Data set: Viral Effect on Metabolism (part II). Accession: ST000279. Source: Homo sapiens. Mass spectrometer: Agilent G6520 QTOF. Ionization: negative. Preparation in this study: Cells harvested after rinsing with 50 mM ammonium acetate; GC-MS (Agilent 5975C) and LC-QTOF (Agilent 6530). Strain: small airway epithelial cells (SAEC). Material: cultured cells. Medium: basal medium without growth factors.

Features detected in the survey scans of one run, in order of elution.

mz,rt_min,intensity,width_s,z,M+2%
286.913,30.72,1.3e3,117,-,-
463.290,30.75,1.7e3,14,-,-
443.094,30.75,1.3e3,19,-,-
183.008,30.77,1.7e3,55,-,-
208.936,30.77,1.7e3,217,-,-
234.048,30.77,1.6e3,15,-,-
194.987,30.77,1.4e3,72,-,-
366.151,30.77,1.3e3,8,-,-
258.925,30.77,1.2e3,9,-,-
365.239,30.78,1.7e3,22,-,-
419.247,30.78,1.3e3,32,-,-
480.975,30.80,1.2e3,16,-,-
383.118,30.82,1.9e3,13,-,-
195.037,30.82,1.7e3,13,-,-
443.090,30.82,1.7e3,54,-,-
446.268,30.82,1.3e3,17,-,-
339.196,30.82,1.2e3,10,-,-
441.112,30.83,1.3e3,45,-,-
377.194,30.83,1.3e3,10,-,-
463.284,30.85,1.6e3,23,-,-
474.275,30.85,1.5e3,11,-,-
372.111,30.85,1.5e3,53,-,-
415.258,30.85,1.2e3,28,-,-
418.248,30.87,1.9e3,7,-,-
439.107,30.87,1.4e3,7,-,-
462.280,30.88,1.5e3,67,-,-
352.089,30.90,1.9e3,27,-,-
487.285,30.90,1.3e3,27,-,-
489.303,30.92,1.6e3,27,-,-
356.997,30.93,1.3e3,77,-,-
475.300,30.95,2.1e3,93,-,-
366.053,30.97,1.9e3,98,-,-
309.011,30.97,1.3e3,11,-,-
125.007,30.97,1.2e3,24,-,-
248.050,30.98,2.1e3,11,-,-
250.033,31.00,1.2e3,8,-,-
183.010,31.00,1.2e3,13,-,-
420.246,31.02,1.3e3,16,-,-
609.365,31.03,1.5e3,13,-,-
417.265,31.03,1.5e3,38,-,-
347.085,31.03,1.2e3,31,-,-
390.251,31.05,2.4e3,67,-,-
156.950,31.05,2.1e3,15,-,-
352.092,31.07,2.1e3,20,-,-
178.047,31.07,1.6e3,122,-,-
315.252,31.08,1.5e3,34,-,-
316.064,31.08,1.3e3,72,-,-
235.107,31.10,1.2e3,30,-,-
309.081,31.12,1.2e3,48,-,-
254.075,31.13,1.7e3,61,-,-
210.920,31.13,1.5e3,48,-,-
476.308,31.13,1.2e3,19,-,-
276.050,31.15,1.3e3,10,-,-
334.145,31.17,2.4e3,120,-,-
292.892,31.18,1.6e3,120,-,-
347.208,31.18,1.2e3,8,-,-
207.013,31.20,1.4e3,11,-,-
388.139,31.20,1.3e3,10,-,-
244.986,31.22,1.2e3,28,-,-
165.023,31.23,2.3e3,5,-,-
255.026,31.23,1.8e3,11,-,-
564.339,31.23,1.4e3,100,-,-
345.004,31.25,2.1e3,23,-,-
463.281,31.25,1.5e3,17,-,-
301.072,31.25,1.2e3,19,-,-
156.949,31.27,1.7e3,25,-,-
210.921,31.27,1.5e3,76,-,-
339.198,31.27,1.3e3,25,-,-
138.943,31.28,1.3e3,13,-,-
276.055,31.32,1.2e3,14,-,-
365.240,31.37,1.3e3,8,-,-
248.054,31.38,1.8e3,16,-,-
254.073,31.42,1.3e3,14,-,-
137.029,31.43,1.2e3,37,-,-
427.119,31.43,1.2e3,16,-,-
446.268,31.45,1.5e3,17,-,-
339.193,31.45,1.3e3,14,-,-
474.283,31.47,1.3e3,14,-,-
473.285,31.48,1.8e3,166,-,-
344.998,31.50,2.1e3,17,-,-
435.271,31.52,1.5e3,17,-,-
474.271,31.52,1.2e3,4,-,-
372.113,31.53,1.5e3,39,-,-
365.248,31.53,1.5e3,11,-,-
289.119,31.53,1.4e3,15,-,-
487.287,31.53,1.2e3,13,-,-
138.941,31.55,1.4e3,90,-,-
391.240,31.57,1.8e3,13,-,-
463.291,31.57,1.5e3,17,-,-
449.286,31.58,2.1e3,17,-,-
309.084,31.58,1.4e3,40,-,-
287.223,31.58,1.2e3,62,-,-
255.026,31.60,2.3e3,49,-,-
377.186,31.60,1.5e3,8,-,-
455.119,31.60,1.4e3,34,-,-
352.090,31.62,2.0e3,54,-,-
234.051,31.62,1.5e3,35,-,-
366.152,31.62,1.3e3,15,-,-
463.286,31.62,1.3e3,8,-,-
439.114,31.62,1.2e3,18,-,-
304.171,31.63,1.6e3,88,-,-
156.953,31.65,1.8e3,22,-,-
194.986,31.67,1.4e3,26,-,-
287.101,31.68,2.4e3,212,-,-
289.117,31.70,1.5e3,7,-,-
460.292,31.70,1.4e3,31,-,-
178.986,31.72,1.5e3,105,-,-
367.062,31.72,1.2e3,7,-,-
195.040,31.73,2.0e3,40,-,-
391.235,31.73,1.9e3,23,-,-
171.103,31.73,1.6e3,12,-,-
276.053,31.73,1.4e3,9,-,-
419.238,31.73,1.3e3,12,-,-
336.899,31.77,1.3e3,117,-,-
365.243,31.78,1.5e3,11,-,-
361.191,31.80,1.9e3,177,-,-
344.999,31.80,1.7e3,18,-,-
156.948,31.80,1.6e3,11,-,-
423.096,31.80,1.4e3,49,-,-
339.197,31.82,1.5e3,46,-,-
301.076,31.82,1.3e3,17,-,-
347.089,31.82,1.3e3,16,-,-
285.261,31.83,1.4e3,58,-,-
480.971,31.83,1.2e3,80,-,-
334.143,31.87,2.3e3,25,-,-
383.122,31.87,1.9e3,17,-,-
446.272,31.87,1.5e3,30,-,-
377.189,31.88,1.6e3,28,-,-
263.102,31.90,2.0e3,54,-,-
449.282,31.93,1.6e3,78,-,-
388.135,31.97,1.6e3,140,-,-
207.014,31.97,1.3e3,16,-,-
316.065,32.00,1.3e3,73,-,-
463.285,32.02,1.3e3,18,-,-
489.302,32.03,1.6e3,31,-,-
439.109,32.05,1.3e3,11,-,-
171.103,32.07,1.8e3,137,-,-
183.008,32.07,1.6e3,58,-,-
185.155,32.07,1.5e3,116,-,-
268.151,32.07,1.2e3,43,-,-
285.263,32.08,1.4e3,14,-,-
443.089,32.12,1.8e3,32,-,-
463.289,32.12,1.3e3,9,-,-
476.304,32.12,1.2e3,9,-,-
295.179,32.13,1.6e3,71,-,-
276.051,32.13,1.4e3,41,-,-
609.363,32.17,1.4e3,18,-,-
345.004,32.18,2.1e3,20,-,-
261.125,32.18,1.7e3,7,-,-
254.074,32.18,1.6e3,35,-,-
367.060,32.18,1.2e3,12,-,-
423.093,32.18,1.2e3,21,-,-
372.110,32.20,1.5e3,14,-,-
417.264,32.20,1.2e3,17,-,-
441.111,32.22,1.2e3,32,-,-
326.023,32.22,1.2e3,22,-,-
263.102,32.23,2.1e3,10,-,-
591.338,32.23,1.6e3,87,-,-
391.237,32.25,1.5e3,11,-,-
369.100,32.27,1.9e3,46,-,-
248.051,32.28,1.9e3,24,-,-
307.014,32.30,2.3e3,127,-,-
608.382,32.30,1.6e3,54,-,-
261.128,32.32,1.6e3,15,-,-
443.089,32.32,1.5e3,28,-,-
460.298,32.32,1.2e3,4,-,-
446.272,32.33,1.5e3,31,-,-
295.180,32.33,1.5e3,33,-,-
435.268,32.33,1.2e3,36,-,-
269.045,32.33,1.2e3,50,-,-
352.089,32.35,1.8e3,25,-,-
444.974,32.35,1.5e3,82,-,-
446.277,32.35,1.3e3,11,-,-
285.262,32.35,1.2e3,5,-,-
365.252,32.38,1.5e3,6,-,-
354.854,32.38,1.2e3,109,-,-
391.235,32.40,1.6e3,5,-,-
277.055,32.40,1.6e3,30,-,-
263.105,32.42,1.9e3,9,-,-
297.154,32.42,1.7e3,50,-,-
476.300,32.43,1.3e3,10,-,-
418.251,32.45,1.9e3,54,-,-
372.114,32.45,1.4e3,6,-,-
430.976,32.48,1.7e3,98,-,-
156.950,32.48,1.6e3,43,-,-
489.295,32.48,1.4e3,30,-,-
366.107,32.48,1.3e3,7,-,-
157.033,32.48,1.3e3,37,-,-
234.049,32.50,1.6e3,94,-,-
285.264,32.50,1.3e3,10,-,-
417.261,32.50,1.2e3,15,-,-
339.201,32.52,1.3e3,11,-,-
347.207,32.53,1.2e3,8,-,-
463.287,32.55,1.7e3,19,-,-
207.013,32.55,1.5e3,18,-,-
228.205,32.55,1.2e3,87,-,-
459.309,32.57,2.0e3,39,-,-
286.912,32.57,1.2e3,68,-,-
345.003,32.58,1.8e3,35,-,-
210.922,32.58,1.4e3,10,-,-
